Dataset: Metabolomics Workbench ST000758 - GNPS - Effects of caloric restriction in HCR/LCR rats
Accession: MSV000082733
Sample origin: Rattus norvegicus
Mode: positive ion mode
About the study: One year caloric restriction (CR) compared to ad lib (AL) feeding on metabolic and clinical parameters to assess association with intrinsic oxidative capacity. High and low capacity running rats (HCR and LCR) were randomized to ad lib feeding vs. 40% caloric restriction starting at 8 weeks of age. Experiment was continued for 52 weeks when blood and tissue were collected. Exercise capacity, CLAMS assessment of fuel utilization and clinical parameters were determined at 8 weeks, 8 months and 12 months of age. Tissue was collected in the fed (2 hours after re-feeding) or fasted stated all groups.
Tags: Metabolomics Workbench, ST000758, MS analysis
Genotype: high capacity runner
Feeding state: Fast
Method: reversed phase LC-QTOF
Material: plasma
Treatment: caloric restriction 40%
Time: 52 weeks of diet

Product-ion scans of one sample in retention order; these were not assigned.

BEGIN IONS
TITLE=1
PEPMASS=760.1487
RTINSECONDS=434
184.0736 100
185.0776 4
END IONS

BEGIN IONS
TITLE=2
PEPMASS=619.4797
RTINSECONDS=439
619.4752 100
369.3503 100
370.3580 29
271.2079 16
398.3934 13
251.1219 9
279.1166 8
121.1006 8
223.0561 8
147.1189 7
279.0958 5
251.1425 5
361.1025 5
241.0559 5
161.1354 5
384.3835 4
343.0908 4
601.4885 4
219.2139 3
371.3266 3
368.1894 3
367.3449 3
END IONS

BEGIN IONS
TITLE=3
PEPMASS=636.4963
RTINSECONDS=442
369.3501 100
601.5114 31
636.4962 28
619.5142 13
338.2766 5
339.2809 4
147.1155 4
619.4651 3
337.2693 3
243.2110 3
161.1303 3
233.2300 2
287.2727 2
229.1958 2
135.1160 2
END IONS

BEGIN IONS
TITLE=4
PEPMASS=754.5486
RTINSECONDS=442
369.3506 100
719.5568 11
613.5505 7
351.2147 5
333.2048 5
737.5655 5
370.3548 5
701.5472 5
385.2042 3
161.1322 3
369.2245 3
386.2061 3
147.1167 3
315.1950 2
243.2095 2
371.3594 2
END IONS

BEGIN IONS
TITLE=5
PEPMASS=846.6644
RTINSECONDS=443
788.6098 100
184.0730 12
575.4973 4
END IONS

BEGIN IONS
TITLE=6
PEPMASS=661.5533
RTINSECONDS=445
661.5512 100
383.3295 57
369.3517 23
293.2099 8
275.1998 3
367.3306 2
643.5344 2
370.3560 1
161.1311 1
243.2109 1
END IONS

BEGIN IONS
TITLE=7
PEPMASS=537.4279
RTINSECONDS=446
369.3467 100
281.0642 12
370.3629 11
203.1811 7
175.1561 6
520.5402 5
151.0805 5
282.2857 5
300.0627 4
169.1021 4
504.0962 4
169.0886 3
162.1364 3
161.1280 3
282.0511 3
111.1170 2
59.0606 2
105.0717 2
147.1150 2
219.2053 2
END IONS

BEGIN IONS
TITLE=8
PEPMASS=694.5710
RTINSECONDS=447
694.5623 100
579.5306 51
326.2305 19
384.3335 14
383.3291 11
369.3513 9
575.5030 9
421.2920 6
676.5539 4
677.5200 3
397.2965 3
308.2203 2
659.5435 2
423.3103 2
154.1238 2
676.5767 1
161.1377 1
END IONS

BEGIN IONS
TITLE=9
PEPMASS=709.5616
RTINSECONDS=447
709.5660 100
383.3291 34
668.2302 20
369.3524 17
691.5596 8
370.3477 6
692.5453 5
576.5087 5
667.2321 5
412.3166 4
576.4872 4
667.2504 3
649.3983 3
147.1158 2
436.3086 2
411.3098 2
135.1190 2
667.4108 1
562.4962 1
205.1972 1
370.3673 1
367.3407 1
END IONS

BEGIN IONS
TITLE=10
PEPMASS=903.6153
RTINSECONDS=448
850.6929 100
903.6229 75
799.5069 62
219.1739 36
816.6332 17
743.4499 11
564.3423 9
686.3776 8
868.7013 8
742.4333 6
524.2693 5
886.6751 5
217.1594 5
363.1785 5
782.4929 4
886.6380 4
815.6262 4
632.3286 4
788.6133 4
581.3409 4
525.2882 4
782.5179 3
END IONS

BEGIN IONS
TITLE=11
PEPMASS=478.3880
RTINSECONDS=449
88.1142 100
478.3862 54
461.3033 25
373.2379 13
371.1047 6
89.0150 2
END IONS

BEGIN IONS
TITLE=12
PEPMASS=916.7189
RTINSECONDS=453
916.7147 100
881.6797 57
899.6904 42
643.4523 29
589.4781 19
605.4753 18
277.2169 7
293.2120 5
863.6749 5
898.6992 3
625.4321 3
815.6293 2
575.4960 2
775.5740 1
645.4713 1
369.3506 1
END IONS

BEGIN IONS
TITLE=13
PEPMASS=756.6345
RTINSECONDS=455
369.3494 100
370.3535 78
371.3572 50
721.5713 23
703.5523 20
739.5817 13
483.3659 9
335.2178 6
615.5646 6
161.1325 5
371.2392 5
353.2267 4
551.4990 4
333.2051 4
334.2077 4
147.1165 3
135.1172 3
149.1329 3
351.2126 3
243.2088 3
233.2251 3
259.2395 2
END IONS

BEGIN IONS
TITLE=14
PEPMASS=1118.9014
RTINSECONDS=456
369.3498 100
1118.8949 99
568.4726 62
551.4432 40
183.1009 18
727.5364 13
728.5638 13
728.5921 11
1101.8861 9
779.5993 6
740.6292 6
556.4621 6
383.3668 6
739.5407 6
1065.7634 5
767.6034 5
1100.8179 4
370.3493 4
370.3816 3
1100.8580 3
337.2321 3
815.6094 3
END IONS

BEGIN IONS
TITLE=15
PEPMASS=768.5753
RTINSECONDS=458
369.3504 100
768.5760 85
733.5304 11
365.1947 6
383.3627 5
719.5585 5
750.5578 3
575.4965 3
367.3369 2
161.1324 2
751.5742 2
715.5262 2
347.1816 2
243.2114 2
END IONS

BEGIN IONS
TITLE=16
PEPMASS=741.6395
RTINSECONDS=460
370.3545 100
369.3512 69
706.5784 34
373.1998 12
670.5584 12
337.2364 11
371.3579 10
688.5676 10
338.2399 8
319.2254 8
372.3617 5
301.2159 5
320.2316 4
724.5936 4
302.2217 3
304.2290 3
161.1324 2
135.1181 2
303.2314 2
147.1161 2
END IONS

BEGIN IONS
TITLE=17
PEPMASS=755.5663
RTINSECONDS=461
370.3551 100
369.3503 77
720.5666 8
738.5690 5
161.1327 5
702.5517 4
371.3594 4
147.1167 4
351.2163 3
243.2107 3
135.1174 3
175.1467 3
368.3343 3
333.2063 2
369.2244 2
352.2183 2
576.5012 2
END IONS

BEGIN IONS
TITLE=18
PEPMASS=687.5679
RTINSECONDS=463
369.3510 100
687.5668 96
669.5551 32
383.3283 12
370.3554 9
319.2270 8
161.1344 7
243.2182 7
301.2128 6
670.5167 5
652.5442 5
219.1184 4
317.2091 4
147.1168 4
385.3490 4
314.2457 3
257.2294 3
215.1789 3
669.6038 3
231.2088 3
670.5597 3
573.4838 3
END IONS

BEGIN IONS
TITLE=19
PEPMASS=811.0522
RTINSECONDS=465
751.5756 100
627.5815 61
184.0724 53
626.5822 7
369.3481 7
750.5769 7
790.6202 4
793.6100 4
793.5792 4
575.4988 3
577.5088 3
628.5983 3
807.9985 3
END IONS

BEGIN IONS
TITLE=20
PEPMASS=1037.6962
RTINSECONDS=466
1037.6888 100
946.5814 31
728.4276 13
219.1740 10
834.4553 9
890.5262 6
672.3575 6
381.2429 6
933.6280 4
1002.6598 4
1002.6274 3
217.1586 3
778.3909 2
928.5671 2
616.2989 1
778.4117 1
369.3490 1
977.6589 1
728.3848 1
1020.7632 1
1020.8073 1
984.7186 1
END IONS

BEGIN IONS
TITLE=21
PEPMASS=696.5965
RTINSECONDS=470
369.3497 100
577.5146 45
643.5378 26
397.2974 18
367.3335 17
423.3057 17
661.5606 9
679.5618 9
581.5365 9
540.4689 9
383.3278 8
540.4944 7
563.4943 6
328.2468 6
370.3462 6
311.2969 5
161.1325 5
147.1183 4
229.1926 4
293.1770 3
275.2054 3
694.3261 3
END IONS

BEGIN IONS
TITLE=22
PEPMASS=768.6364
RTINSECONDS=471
369.3499 100
575.5005 32
733.5852 13
383.3673 10
435.3076 8
733.5323 8
715.5174 5
411.3088 4
347.1815 4
367.3371 4
397.3783 3
161.1326 3
370.3510 3
398.3855 3
365.1902 2
243.2072 2
147.1171 2
577.5063 2
579.5327 2
END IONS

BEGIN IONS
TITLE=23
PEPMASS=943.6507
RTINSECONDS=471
943.6506 100
219.1741 59
799.5121 31
564.3396 13
826.5351 11
908.6978 8
926.7165 7
362.1748 6
576.4980 6
743.4408 5
782.5015 5
890.6959 5
632.3251 4
581.3423 4
608.3748 4
575.4973 4
686.3819 4
320.1248 4
346.1783 3
390.1968 3
217.1595 3
476.1450 3
END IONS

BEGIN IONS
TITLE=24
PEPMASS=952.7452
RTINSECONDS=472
952.7369 100
899.7063 63
917.7087 22
573.4855 7
575.4991 7
643.4648 4
577.5175 3
935.6875 2
881.6824 2
313.2713 2
369.3449 2
661.4924 2
835.6733 2
551.4891 2
935.7356 2
635.4525 2
599.5008 2
639.4910 2
569.4236 2
619.4682 1
934.7253 1
END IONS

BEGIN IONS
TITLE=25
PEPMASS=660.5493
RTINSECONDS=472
369.3490 100
660.5497 53
582.4827 19
625.5091 11
370.3559 10
600.4908 6
565.4702 6
582.5051 5
161.1330 5
243.2154 4
393.3529 3
583.4778 3
292.1958 2
257.2298 2
411.3553 2
END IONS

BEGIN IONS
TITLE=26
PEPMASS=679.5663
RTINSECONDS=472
679.5613 100
383.3298 58
369.3495 54
370.3531 11
661.5527 5
147.1145 3
384.3332 3
661.5246 3
259.2381 3
662.4608 3
310.2234 2
161.1333 2
175.1426 2
371.3574 2
385.3427 2
257.2238 2
189.1587 2
295.2209 2
511.4096 2
243.2110 2
233.2227 1
381.3080 1
END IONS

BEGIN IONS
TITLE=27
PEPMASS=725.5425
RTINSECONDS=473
725.5417 100
370.3543 13
371.3573 11
369.3494 9
578.5194 5
372.3585 5
357.2024 5
672.5551 2
690.5932 2
368.3369 2
451.3283 2
540.4421 1
480.3801 1
367.3356 1
257.2275 1
452.3444 1
339.1885 1
690.5650 1
161.1336 1
397.3911 1
275.2648 1
256.2088 1
END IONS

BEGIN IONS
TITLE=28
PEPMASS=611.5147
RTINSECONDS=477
611.5093 100
370.3507 23
355.0664 10
59.0647 10
370.3682 6
369.3569 4
356.0737 4
266.9974 2
400.9955 2
576.5757 2
356.0551 1
95.0882 1
END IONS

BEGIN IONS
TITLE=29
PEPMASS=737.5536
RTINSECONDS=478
370.3536 100
369.3506 60
720.5582 26
351.2093 24
369.2082 20
702.5468 18
352.2181 10
333.2036 8
334.2075 5
315.1948 5
316.2002 4
147.1165 3
161.1316 3
243.2092 3
175.1480 2
464.3461 2
135.1174 2
END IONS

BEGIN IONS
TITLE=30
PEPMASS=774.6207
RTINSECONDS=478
774.6138 100
501.3554 26
757.5944 24
369.3527 13
477.3563 9
184.0739 7
575.4975 6
714.5402 2
601.5142 2
475.3380 2
337.2723 2
721.5266 1
739.5721 1
370.3511 1
756.5896 1
263.2375 1
313.2735 1
503.3760 1
489.3557 1
772.1229 1
391.2812 1
161.1340 1
END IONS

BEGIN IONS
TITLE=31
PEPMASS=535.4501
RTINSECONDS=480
535.4430 100
369.3488 17
143.0172 5
414.9482 4
367.3295 4
273.1927 3
149.0613 2
369.3786 2
81.0737 1
END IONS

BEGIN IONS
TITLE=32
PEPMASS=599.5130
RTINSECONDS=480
599.5142 100
59.0631 29
231.0984 29
370.3553 4
161.1306 2
END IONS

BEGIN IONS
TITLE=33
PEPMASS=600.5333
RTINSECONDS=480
369.3492 100
583.4992 12
59.0634 7
523.4508 7
583.5204 7
383.3138 6
231.0968 5
540.4846 4
233.2269 4
161.1332 3
175.1479 3
232.0983 3
147.1154 2
259.2396 2
565.5188 2
257.2264 2
END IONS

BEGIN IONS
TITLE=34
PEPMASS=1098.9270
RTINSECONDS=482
369.3501 100
558.4839 65
1098.9348 35
541.4534 4
END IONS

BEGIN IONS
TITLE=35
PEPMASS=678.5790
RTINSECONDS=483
678.5743 100
369.3522 28
88.1138 16
370.3520 7
661.5591 7
293.1763 7
309.2198 5
384.3330 5
661.5121 3
661.5380 3
201.1606 3
147.1199 2
310.2096 2
661.4716 2
602.5791 2
243.2141 2
537.3666 2
383.3284 2
293.2091 2
310.2398 2
219.2094 1
217.1913 1
END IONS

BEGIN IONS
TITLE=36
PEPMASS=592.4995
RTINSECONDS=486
370.3544 100
369.3504 49
223.1325 8
224.1354 6
161.1324 3
147.1177 3
205.1216 3
175.1478 2
END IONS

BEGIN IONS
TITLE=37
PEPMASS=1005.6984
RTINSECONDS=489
1005.7013 100
932.6071 27
311.1992 14
876.5515 13
219.1729 10
255.1381 8
820.4883 7
988.6720 4
970.7468 2
952.7261 2
423.3253 2
367.2654 2
988.7562 2
764.4257 2
199.0750 1
604.5428 1
576.5023 1
577.5225 1
952.7648 1
656.4963 1
282.2785 1
614.3231 1
END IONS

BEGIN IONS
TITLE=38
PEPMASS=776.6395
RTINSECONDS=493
776.6392 100
503.3702 21
759.6088 18
477.3554 9
184.0737 8
577.5157 5
369.3500 3
339.2884 2
716.5691 1
393.3000 1
774.1100 1
603.5298 1
383.3639 1
165.0907 1
313.2696 1
348.2150 1
698.5289 1
479.3652 1
END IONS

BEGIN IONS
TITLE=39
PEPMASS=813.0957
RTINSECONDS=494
184.0731 100
813.0928 12
794.6732 10
804.0863 9
453.3632 8
493.3804 7
369.3456 7
795.6335 6
185.0784 5
788.6056 5
632.6412 4
264.2668 4
479.3378 4
495.3629 3
86.0980 3
809.6649 3
795.6991 3
577.5107 3
124.9993 3
451.3109 2
369.3734 2
END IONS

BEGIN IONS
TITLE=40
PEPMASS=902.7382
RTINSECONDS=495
902.7342 100
815.6928 29
867.7006 21
885.7072 9
743.5714 8
573.4853 7
613.4780 6
589.4819 5
611.4624 5
849.6898 5
184.0735 5
587.4642 4
575.5068 3
629.4712 2
277.2132 2
591.4896 2
767.6124 2
884.7240 2
491.3714 1
505.3832 1
753.5870 1
529.3860 1
END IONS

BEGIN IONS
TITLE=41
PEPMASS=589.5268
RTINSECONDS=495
589.5250 100
59.0643 36
370.3539 12
221.1171 7
369.3488 4
255.1177 2
175.1494 2
249.1744 1
58.8925 1
59.0882 1
END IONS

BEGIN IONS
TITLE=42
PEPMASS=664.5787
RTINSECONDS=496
629.5470 100
664.5745 87
647.5504 14
367.3166 13
337.2751 12
369.3482 8
339.2848 8
370.3549 7
341.3005 6
646.5769 5
647.5788 5
552.3268 5
363.2828 3
365.3058 3
386.3470 3
496.2710 3
296.2281 2
END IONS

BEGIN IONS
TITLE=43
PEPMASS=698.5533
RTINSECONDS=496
369.3490 100
698.5530 24
663.5708 22
367.3365 16
295.2269 8
645.5612 7
385.3452 6
383.3256 5
370.3517 5
371.3591 4
279.2315 4
161.1328 3
147.1156 2
175.1481 2
END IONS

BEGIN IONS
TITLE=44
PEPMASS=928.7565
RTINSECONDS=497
928.7488 100
893.7100 33
613.4763 14
769.5857 11
599.5004 9
875.7059 9
575.5018 8
911.7256 5
793.6258 4
615.4955 3
577.5179 3
487.3436 2
743.5958 2
489.3549 2
611.4686 2
637.4709 2
491.3693 2
779.6127 2
617.5222 1
875.7538 1
743.5703 1
513.3988 1
END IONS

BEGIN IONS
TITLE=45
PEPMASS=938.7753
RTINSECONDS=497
391.2822 100
548.5019 76
938.7713 64
475.4127 46
419.3539 26
149.0236 16
369.3557 11
279.1602 10
531.4807 10
577.5344 9
408.3153 9
921.7119 8
167.0343 8
903.6959 8
878.6862 7
921.7661 6
878.6214 5
880.6501 5
880.6913 5
391.3198 5
475.3755 4
261.1537 4
END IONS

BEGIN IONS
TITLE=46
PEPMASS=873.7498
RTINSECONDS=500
815.6926 100
184.0732 13
END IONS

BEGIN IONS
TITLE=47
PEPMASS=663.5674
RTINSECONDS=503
663.5648 100
369.3498 52
495.2581 7
607.3940 7
295.2244 6
243.2107 5
295.1944 4
551.3306 4
645.6177 3
370.3463 3
277.1860 3
203.1733 3
607.3692 3
189.1664 3
247.2511 3
259.2429 2
59.0650 2
287.2763 2
257.2310 2
161.1332 2
125.1389 2
217.1923 2
END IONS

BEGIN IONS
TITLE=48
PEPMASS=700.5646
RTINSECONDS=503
700.5627 100
369.3515 23
332.2220 11
370.3548 6
371.3564 4
665.5697 2
682.5491 2
683.5799 2
314.2123 1
161.1348 1
147.1175 1
297.2402 1
647.5775 1
367.3342 1
175.1503 1
287.2743 1
295.2235 1
243.2122 1
296.2286 1
259.2411 1
149.1320 1
233.2284 1
END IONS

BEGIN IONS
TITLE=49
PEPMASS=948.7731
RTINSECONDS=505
948.7631 100
913.7401 15
895.7246 9
603.5297 6
577.5150 6
631.4886 5
931.7230 5
369.3489 5
931.6835 4
579.5213 4
877.7128 3
613.4650 3
578.5229 2
575.4972 2
573.4893 2
657.4922 2
493.3907 2
605.5492 2
930.7072 2
649.5009 2
491.3732 2
813.6630 1
END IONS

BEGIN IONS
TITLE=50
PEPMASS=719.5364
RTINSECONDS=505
369.3514 100
370.3553 55
702.5502 36
333.2059 25
351.2113 17
334.2108 15
701.5469 7
315.1928 7
371.3545 6
147.1154 5
161.1321 5
175.1480 4
530.4631 4
243.2100 3
135.1172 3
368.3480 3
316.1956 3
717.2223 3
401.3201 3
203.1838 3
149.1325 3
701.5157 3
END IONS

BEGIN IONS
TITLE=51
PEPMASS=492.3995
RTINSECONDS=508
102.1291 100
475.2994 33
363.1695 28
307.1048 20
419.2238 20
251.0435 18
418.3881 7
60.0838 5
269.1545 4
201.1654 4
END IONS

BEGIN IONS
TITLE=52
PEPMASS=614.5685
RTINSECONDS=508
579.5297 100
341.3036 15
614.5696 13
313.2737 11
327.2857 5
597.5409 3
369.3498 2
END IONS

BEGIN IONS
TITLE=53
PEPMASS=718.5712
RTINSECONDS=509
369.3507 100
718.5681 55
701.5482 27
333.2065 20
683.5376 7
315.1948 7
161.1328 4
297.1787 4
233.2260 3
147.1186 3
700.5768 3
287.2723 3
243.2099 3
473.3852 3
257.2272 3
529.4636 3
217.1940 2
370.3564 2
367.3360 2
END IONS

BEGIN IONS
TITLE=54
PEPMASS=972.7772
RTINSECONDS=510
972.7758 100
577.5148 11
937.7357 9
919.7324 9
603.5286 8
937.7634 3
655.4868 3
605.5392 3
579.5252 3
673.4979 2
681.4937 2
369.3469 2
601.5179 2
901.7344 2
663.4917 2
955.7480 2
575.5022 2
578.5143 2
955.7093 2
936.7298 2
912.6949 2
909.7004 2
END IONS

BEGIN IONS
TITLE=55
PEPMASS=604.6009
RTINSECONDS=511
604.5974 100
264.2689 38
586.5866 10
282.2792 6
252.2674 4
574.5884 3
250.2531 2
340.3573 2
587.3925 1
END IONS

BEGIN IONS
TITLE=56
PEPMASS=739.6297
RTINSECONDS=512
739.6274 100
370.3541 19
369.3508 16
59.0640 10
704.5649 2
371.3588 1
161.1332 1
737.2485 1
606.5579 1
147.1174 1
722.5784 1
157.1216 1
385.3421 1
438.3203 1
288.2746 1
END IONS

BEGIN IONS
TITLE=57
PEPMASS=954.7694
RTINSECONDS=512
954.7657 100
577.5135 40
901.7209 31
919.7266 30
663.4926 9
937.7321 6
575.5014 4
637.4798 3
603.5315 3
576.4995 3
475.3362 2
615.4893 2
307.2048 2
619.4630 2
821.6489 2
601.5174 2
639.4907 2
731.5794 2
795.6175 2
645.4905 1
313.2697 1
463.3448 1
END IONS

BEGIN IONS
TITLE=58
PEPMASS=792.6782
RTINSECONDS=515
792.6725 100
493.3850 18
88.1139 14
603.5309 8
519.3996 8
491.3713 5
495.4023 3
577.5101 3
775.6334 2
757.6216 1
369.3476 1
605.5451 1
505.3776 1
467.3701 1
END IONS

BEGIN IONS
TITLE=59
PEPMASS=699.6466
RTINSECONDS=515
370.3553 100
369.3518 69
664.5712 17
295.2276 9
296.2304 6
161.1330 4
147.1175 4
277.2165 3
681.5962 3
243.2114 2
135.1180 2
175.1480 2
END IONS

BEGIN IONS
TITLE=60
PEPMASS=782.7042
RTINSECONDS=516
102.1288 100
369.3517 98
184.0743 56
397.3778 33
370.3559 27
747.5833 20
88.1148 17
607.5276 15
747.6268 14
687.5656 12
605.5434 12
607.5666 12
509.4009 12
606.5382 11
351.1877 10
481.3506 9
371.3613 9
565.4615 9
319.2290 8
509.3766 8
480.3654 7
723.4998 7
END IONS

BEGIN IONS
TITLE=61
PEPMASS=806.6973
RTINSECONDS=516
102.1287 100
746.5929 60
789.6484 57
88.1138 34
369.3486 29
507.3968 23
184.0732 22
605.5375 14
631.5564 14
533.4077 12
577.5167 11
479.3363 11
771.6459 10
505.3731 9
375.1873 7
487.3717 7
747.5000 6
803.9113 6
495.4332 6
507.3632 6
420.2460 5
533.4298 5
END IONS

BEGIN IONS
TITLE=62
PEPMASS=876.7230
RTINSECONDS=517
876.7193 100
603.4563 39
549.4835 35
605.4731 32
631.4885 30
577.4415 19
859.6957 16
293.2111 13
841.6851 5
859.5326 2
369.3451 2
523.4708 1
275.2018 1
585.4550 1
END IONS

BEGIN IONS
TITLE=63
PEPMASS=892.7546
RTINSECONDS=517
892.7463 100
857.7134 25
615.4965 20
563.5001 17
733.5896 17
575.4633 14
875.6866 6
601.4811 6
369.3518 5
839.7051 5
491.3703 5
277.2160 3
589.4787 2
493.3908 1
833.6013 1
874.7559 1
549.4874 1
351.2589 1
477.3581 1
595.4315 1
587.4604 1
299.2589 1
END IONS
